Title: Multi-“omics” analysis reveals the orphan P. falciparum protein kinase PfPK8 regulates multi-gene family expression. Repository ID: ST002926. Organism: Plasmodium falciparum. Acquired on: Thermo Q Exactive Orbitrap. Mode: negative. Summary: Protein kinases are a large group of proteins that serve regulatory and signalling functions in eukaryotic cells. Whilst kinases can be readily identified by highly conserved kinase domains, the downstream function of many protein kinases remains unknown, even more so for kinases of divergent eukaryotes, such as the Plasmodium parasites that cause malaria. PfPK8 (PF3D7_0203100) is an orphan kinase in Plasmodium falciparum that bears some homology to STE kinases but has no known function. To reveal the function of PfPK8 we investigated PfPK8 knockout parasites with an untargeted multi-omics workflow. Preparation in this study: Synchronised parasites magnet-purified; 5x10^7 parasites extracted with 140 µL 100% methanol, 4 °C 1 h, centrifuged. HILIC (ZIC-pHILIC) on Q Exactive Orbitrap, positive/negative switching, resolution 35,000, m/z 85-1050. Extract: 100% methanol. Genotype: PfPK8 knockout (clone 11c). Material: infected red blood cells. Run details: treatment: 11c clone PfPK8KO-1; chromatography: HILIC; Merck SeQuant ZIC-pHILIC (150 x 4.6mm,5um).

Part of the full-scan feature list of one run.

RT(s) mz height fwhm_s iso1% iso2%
803 213.161 1.2e5 59 - -
803 766.108 1.2e5 13 27 -
803 741.499 1.2e5 32 - -
803 314.634 1.0e5 13 - -
803 226.165 9.0e4 59 - -
803 329.062 6.3e4 18 - -
804 96.970 5.4e5 38 - -
804 630.274 3.5e5 13 33 9
804 683.435 8.9e4 13 34 -
804 635.142 7.9e4 19 29 -
805 619.238 6.2e4 14 - -
806 471.106 3.3e5 45 20 -
806 218.078 1.6e5 16 - -
806 360.153 1.6e5 12 - -
807 412.032 1.2e5 41 - -
807 382.551 7.5e4 12 - -
808 211.084 5.8e5 13 9 -
808 632.173 8.0e4 62 - -
808 259.105 5.8e4 14 - -
809 112.994 3.2e5 5 - -
809 306.106 7.7e4 9 - -
810 675.122 1.6e5 18 - -
810 578.162 6.6e4 9 - -
810 558.147 1.1e5 11 29 -
810 346.125 6.4e4 14 - -
810 259.057 5.7e4 11 - -
812 307.034 2.7e5 12 6 -
812 218.067 2.3e5 12 7 -
812 592.142 2.0e5 8 21 -
812 211.001 9.8e4 13 - -
812 595.098 9.1e4 11 - -
812 131.035 7.6e4 70 - -
812 565.137 5.5e4 8 - -
813 112.977 3.1e5 17 - -
813 715.101 2.7e5 12 33 -
813 1000.204 1.1e5 11 50 13
813 444.031 8.4e4 16 - -
813 306.039 7.8e4 23 - -
813 386.036 7.5e4 16 19 -
813 424.033 7.0e4 13 - -
813 676.125 5.4e4 18 - -
814 248.033 2.8e5 15 11 -
814 1040.183 1.7e5 9 44 -
814 557.144 1.2e5 15 - -
814 1062.164 1.0e5 10 46 -
814 1024.560 9.7e4 15 58 -
814 818.169 7.2e4 17 - -
814 213.017 7.1e4 13 - -
814 1022.184 6.8e4 11 51 -
814 86.515 6.3e4 13 - -
814 230.022 6.0e4 15 - -
814 269.249 5.9e4 60 - -
815 123.902 4.1e5 138 - -
815 384.012 1.8e5 16 9 -
815 798.392 8.8e4 14 50 -
815 731.076 8.7e4 9 - -
815 390.020 8.7e4 17 - -
815 533.106 7.4e4 20 - -
815 1077.243 7.1e4 8 49 -
815 172.524 6.6e4 13 - -
815 214.833 6.2e4 15 - -
815 134.048 3.2e5 15 10 -
815 346.100 2.7e5 5 - -
815 112.993 2.6e5 4 - -
815 405.097 1.4e5 16 22 -
815 655.143 9.4e4 13 - -
815 345.986 8.0e4 6 - -
816 622.152 4.8e5 9 29 -
816 487.253 1.9e5 14 21 -
816 257.078 1.5e5 13 - -
816 105.936 1.3e5 5 - -
816 103.999 5.8e4 10 - -
816 316.115 5.6e4 15 - -
817 752.160 8.2e4 11 35 -
818 241.012 6.4e4 12 - -
818 407.124 5.9e4 16 - -
818 411.163 5.5e4 9 - -
819 542.114 3.3e5 10 26 -
819 127.897 6.1e4 66 - -
820 297.071 6.7e4 11 - -
820 301.152 5.8e4 12 - -
821 471.147 2.3e5 11 28 -
821 245.089 7.6e4 20 - -
821 564.096 7.0e4 10 - -
821 579.173 5.6e4 8 - -
821 582.173 5.6e4 12 - -
823 195.027 1.2e5 13 - -
823 442.120 5.6e4 7 - -
824 217.033 2.9e5 10 9 -
824 502.135 1.1e5 13 30 -
824 413.092 6.8e4 8 - -
825 524.117 8.6e4 8 - -
825 103.015 7.8e4 59 - -
826 228.052 1.6e5 14 - -
826 873.557 1.2e5 12 57 19
826 318.096 1.1e5 15 - -
826 635.143 6.5e4 12 - -
826 328.149 5.6e4 6 - -
826 417.163 5.4e4 21 - -
827 112.994 3.0e5 4 - -
827 195.070 3.0e5 10 - -
827 647.388 2.6e5 12 32 -
827 195.036 1.9e5 10 - -
827 306.048 7.2e4 9 - -
827 173.046 6.9e4 29 - -
827 146.058 5.7e4 11 - -
828 188.057 5.4e5 11 9 -
828 362.121 2.3e5 11 15 -
828 332.110 9.4e4 11 - -
828 112.972 7.0e4 7 - -
828 364.086 5.4e4 10 - -
828 271.037 5.4e4 8 - -
829 131.046 4.2e5 11 - -
829 168.028 2.4e5 11 - -
829 202.083 8.1e4 11 - -
829 242.188 7.1e4 53 - -
829 251.071 7.0e4 9 - -
829 184.002 6.8e4 9 - -
829 358.125 6.1e4 9 - -
829 545.196 5.7e4 10 - -
830 145.051 1.6e5 21 - -
830 248.078 1.3e5 9 - -
830 283.055 1.1e5 9 - -
830 858.160 1.1e5 8 39 -
830 295.094 1.0e5 13 - -
830 598.385 7.6e4 10 36 -
830 542.222 6.6e4 9 - -
830 351.060 5.5e4 10 - -
831 302.100 4.4e5 12 15 -
831 195.033 1.3e5 4 - -
831 713.410 7.0e4 8 38 -
832 457.131 7.5e4 9 - -
832 430.042 5.8e4 8 - -
833 523.153 1.4e5 7 - -
833 168.043 1.3e5 12 - -
833 562.035 1.2e5 8 - -
833 831.140 8.8e4 9 - -
833 193.072 6.9e4 72 - -
833 101.024 6.0e4 57 - -
834 924.183 1.9e5 9 46 25
834 248.023 1.7e5 12 - -
834 119.050 7.9e4 67 - -
834 760.078 5.7e4 10 - -
835 243.062 4.4e5 12 - -
835 112.994 3.5e5 8 - -
835 684.084 2.4e5 12 28 -
835 112.975 1.9e5 7 - -
835 568.157 1.8e5 14 30 -
835 230.054 1.4e5 14 - -
835 991.169 1.3e5 11 39 -
835 912.165 9.9e4 8 65 -
835 146.058 9.3e4 8 - -
835 964.162 8.3e4 12 - -
835 115.051 7.3e4 9 - -
835 556.139 7.2e4 8 - -
835 1005.149 6.5e4 3 - -
835 809.156 3.8e5 16 30 -
835 187.073 7.9e4 9 - -
835 146.034 7.2e4 16 - -
836 232.046 2.2e5 10 - -
836 185.112 1.2e5 77 - -
836 131.091 9.0e4 68 - -
836 273.073 8.4e4 6 - -
836 112.999 5.8e4 21 - -
837 662.221 3.9e5 6 - -
837 306.029 2.8e5 7 - -
837 88.040 1.1e5 13 - -
837 410.027 8.3e4 10 - -
838 265.083 1.4e5 10 - -
839 1147.197 5.1e5 7 75 -
839 469.065 1.7e5 11 - -
839 408.012 1.2e5 10 - -
839 776.094 9.0e4 6 - -
839 609.140 8.3e4 6 - -
840 150.525 1.1e5 7 - -
840 87.055 6.8e4 10 - -
841 662.602 1.7e5 11 - -
842 112.978 3.0e5 26 - -
842 348.105 1.7e5 7 - -
842 165.526 1.5e5 11 - -
842 698.079 1.4e5 12 - -
842 307.127 1.2e5 6 - -
843 969.688 5.1e5 11 - -
843 1122.729 2.7e5 11 118 -
843 608.138 2.4e5 13 - -
843 107.690 2.3e5 12 - -
843 369.987 1.7e5 11 - -
843 197.057 1.6e5 14 - -
843 243.614 1.4e5 6 - -
843 151.021 1.2e5 20 - -
843 371.986 6.5e4 10 - -
844 306.134 5.3e5 11 - -
844 228.099 2.8e5 14 - -
844 121.041 2.3e5 15 - -
844 171.078 1.1e5 8 - -
844 87.056 1.1e5 10 - -
844 107.801 6.5e4 14 - -
845 254.079 4.6e5 14 - -
845 306.144 2.8e5 17 - -
845 135.541 2.1e5 8 - -
